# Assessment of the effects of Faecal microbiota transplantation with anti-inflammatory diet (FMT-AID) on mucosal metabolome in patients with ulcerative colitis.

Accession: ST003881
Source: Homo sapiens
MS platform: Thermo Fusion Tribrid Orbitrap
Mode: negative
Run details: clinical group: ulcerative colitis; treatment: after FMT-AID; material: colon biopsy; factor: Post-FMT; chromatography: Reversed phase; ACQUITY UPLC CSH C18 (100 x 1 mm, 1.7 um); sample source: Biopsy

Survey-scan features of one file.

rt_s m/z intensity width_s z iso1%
331 295.1277 3.9e4 16 - -
331 258.0481 3.5e4 7 - -
331 263.0399 3.0e4 11 - -
331 422.1804 2.2e4 9 - -
331 328.1880 1.9e4 11 - -
331 389.1681 1.9e4 9 - -
331 308.1254 1.6e4 23 - -
331 176.9603 1.4e4 268 - -
331 468.3193 1.4e4 7 - -
331 211.0473 1.3e4 11 - -
331 357.0984 1.2e4 9 - -
331 166.9243 1.1e4 92 - -
331 232.0593 9.8e3 18 - -
333 208.0616 1.0e5 14 - -
333 219.0511 7.1e4 12 - -
333 295.1400 5.1e4 7 - -
333 127.0399 4.1e4 11 - -
333 219.0875 3.7e4 9 - -
333 544.2262 2.9e4 7 - -
333 393.1417 2.7e4 9 - -
333 302.1360 2.4e4 12 - -
333 257.9138 2.2e4 114 - -
333 416.2152 2.2e4 9 - -
333 162.9338 1.2e4 87 - -
335 330.1673 5.4e4 14 - -
335 293.1145 3.9e4 9 - -
335 385.2094 2.9e4 11 - -
335 374.1571 2.2e4 14 - -
335 319.0972 1.6e4 7 - -
335 129.9362 1.3e4 128 - -
335 88.0039 1.2e4 443 - -
336 302.1723 9.2e4 11 1 15
336 157.0505 4.6e4 18 - -
336 91.0131 3.8e4 11 - -
336 279.0988 3.1e4 9 - -
336 99.0450 2.6e4 14 - -
336 644.2902 2.5e4 7 - -
336 373.1730 2.4e4 11 - -
336 351.9975 1.5e4 181 - -
338 258.0419 1.7e5 9 - -
338 123.0450 1.0e5 7 - -
338 271.0825 8.6e4 9 - -
338 293.0645 6.2e4 7 - -
338 275.0322 5.1e4 11 - -
338 207.0661 4.8e4 9 - -
338 320.0124 3.9e4 7 - -
338 289.9798 3.4e4 7 - -
338 148.0437 3.3e4 9 - -
338 163.0764 3.0e4 5 - -
338 161.0818 2.7e4 12 - -
338 326.0294 2.5e4 7 - -
338 460.1076 1.6e4 52 - -
338 236.9296 1.5e4 55 - -
338 379.1625 1.4e4 12 - -
338 529.2996 1.1e4 12 - -
338 394.1621 1.1e4 7 - -
338 217.0718 1.1e4 16 - -
338 209.9269 1.0e4 100 - -
340 189.0768 5.9e4 9 - -
340 247.1089 5.0e4 9 - -
340 350.1359 3.5e4 20 - -
340 388.1728 2.7e4 11 - -
340 187.0612 1.6e4 20 - -
340 393.1782 1.4e4 11 - -
340 430.2308 1.2e4 7 - -
340 312.1931 1.1e4 7 - -
342 249.0382 1.6e5 9 - -
342 229.1558 1.3e5 11 1 11
342 178.9777 4.3e4 239 - -
342 171.0662 3.5e4 16 - -
342 311.0087 3.1e4 7 - -
342 312.0727 2.8e4 53 - -
342 317.0256 2.7e4 7 - -
342 191.9463 2.2e4 105 - -
342 188.0928 2.1e4 11 - -
342 223.0613 2.0e4 12 - -
342 529.2631 1.3e4 9 - -
342 298.1775 1.2e4 9 - -
342 119.9468 1.1e4 84 - -
342 341.1832 1.0e4 14 - -
344 314.1724 3.2e4 12 - -
344 360.1778 2.5e4 16 - -
344 352.1517 1.8e4 12 - -
344 159.0298 1.7e4 57 - -
344 570.3623 1.4e4 7 - -
344 461.1890 1.3e4 12 - -
344 297.1433 1.2e4 7 - -
345 259.1301 1.1e5 9 - -
345 179.0572 4.5e4 9 - -
345 157.0118 4.0e4 103 - -
345 202.0510 3.0e4 9 - -
345 466.0847 1.7e4 60 - -
345 182.9982 1.7e4 12 - -
345 446.5737 1.6e4 46 3 73
345 407.1573 1.3e4 9 - -
347 158.0822 1.3e5 11 1 10
347 292.1305 6.4e4 11 - -
347 322.1410 4.5e4 12 - -
347 458.0613 4.2e4 200 - -
347 590.2797 3.6e4 7 - -
